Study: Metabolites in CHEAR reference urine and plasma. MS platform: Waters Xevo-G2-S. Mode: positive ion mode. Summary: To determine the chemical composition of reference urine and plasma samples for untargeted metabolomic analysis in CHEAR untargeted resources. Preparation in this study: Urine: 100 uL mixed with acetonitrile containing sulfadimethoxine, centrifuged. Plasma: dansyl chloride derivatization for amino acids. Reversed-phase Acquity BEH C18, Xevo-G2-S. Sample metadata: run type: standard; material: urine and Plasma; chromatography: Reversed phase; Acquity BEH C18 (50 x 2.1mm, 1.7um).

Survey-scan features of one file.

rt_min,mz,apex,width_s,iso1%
6.12,454.832,1.9e2,8,-
6.13,138.992,5.4e2,7,-
6.13,208.099,3.0e2,7,-
6.13,196.005,2.7e2,10,-
6.13,349.173,2.6e2,13,-
6.13,177.949,2.2e2,9,-
6.13,282.923,1.8e2,9,-
6.15,105.957,5.3e2,13,-
6.15,376.862,3.1e2,7,-
6.15,300.203,3.0e2,8,-
6.15,131.158,2.3e2,7,-
6.17,218.967,5.3e2,10,-
6.17,202.000,3.3e2,13,-
6.17,370.830,3.1e2,12,-
6.17,389.255,2.9e2,17,-
6.18,217.109,6.9e2,5,-
6.18,262.886,4.9e2,21,-
6.18,236.958,4.6e2,8,-
6.18,230.147,3.5e2,6,-
6.20,178.996,3.6e2,9,-
6.20,195.984,3.1e2,7,-
6.22,130.533,5.3e2,6,-
6.22,183.963,4.7e2,7,-
6.22,344.232,4.3e2,10,-
6.22,261.915,3.0e2,5,-
6.22,416.905,2.4e2,13,-
6.22,341.903,2.0e2,10,-
6.24,174.949,6.7e2,18,-
6.24,154.990,6.6e2,44,-
6.24,164.927,4.6e2,25,-
6.24,334.877,4.5e2,7,-
6.24,365.864,3.5e2,10,-
6.24,313.891,3.3e2,14,-
6.24,335.849,3.1e2,5,-
6.24,564.357,2.8e2,8,-
6.26,287.889,4.1e2,11,-
6.26,145.982,4.0e2,13,-
6.26,537.528,4.0e2,10,-
6.26,195.119,3.7e2,9,-
6.26,382.881,3.6e2,7,-
6.26,386.833,3.3e2,12,-
6.26,449.821,2.4e2,10,-
6.26,327.200,2.4e2,7,-
6.26,223.962,2.3e2,9,-
6.26,249.925,1.8e2,8,-
6.27,174.091,6.2e2,11,-
6.27,313.867,6.0e2,22,-
6.27,142.944,5.6e2,17,-
6.27,180.995,4.8e2,5,-
6.27,232.957,4.2e2,6,-
6.27,411.844,3.7e2,9,-
6.27,291.916,3.6e2,12,-
6.27,143.039,3.2e2,11,-
6.27,104.009,3.2e2,14,-
6.27,335.876,2.6e2,9,-
6.27,131.164,2.1e2,8,-
6.27,490.801,1.5e2,5,-
6.29,556.260,6.6e2,10,-
6.29,173.031,6.4e2,13,-
6.29,131.533,6.4e2,40,-
6.29,335.862,4.4e2,21,-
6.29,145.039,3.0e2,8,-
6.29,327.211,2.7e2,20,-
6.29,262.899,2.5e2,7,-
6.29,238.956,2.4e2,4,-
6.31,193.935,6.7e2,12,-
6.31,236.948,6.6e2,32,-
6.31,133.067,4.9e2,12,-
6.31,261.905,4.9e2,6,-
6.31,107.060,3.8e2,26,-
6.31,158.149,3.5e2,9,-
6.31,275.928,3.3e2,12,-
6.31,520.324,3.2e2,9,-
6.31,133.057,3.2e2,11,-
6.31,273.166,3.1e2,11,-
6.31,130.067,3.0e2,8,-
6.31,92.037,2.6e2,8,-
6.31,389.249,2.2e2,7,-
6.31,270.967,1.6e2,7,-
6.32,184.979,6.2e2,9,-
6.32,239.149,5.4e2,11,-
6.32,308.918,5.2e2,10,-
6.32,104.102,3.0e2,6,-
6.32,151.035,2.4e2,7,-
6.34,142.958,4.7e2,25,-
6.34,145.032,4.2e2,8,-
6.34,500.840,2.2e2,10,-
6.36,180.991,7.5e2,9,-
6.36,124.087,4.6e2,24,-
6.36,386.839,3.6e2,9,-
6.36,236.931,3.0e2,7,-
6.36,386.857,2.6e2,8,-
6.36,111.519,2.0e2,13,-
6.36,134.061,1.6e2,10,-
6.38,178.989,6.2e2,19,-
6.38,224.991,5.1e2,21,-
6.38,556.296,3.8e2,11,-
6.38,520.335,3.4e2,13,-
6.38,177.957,3.0e2,13,-
6.38,261.113,3.0e2,5,-
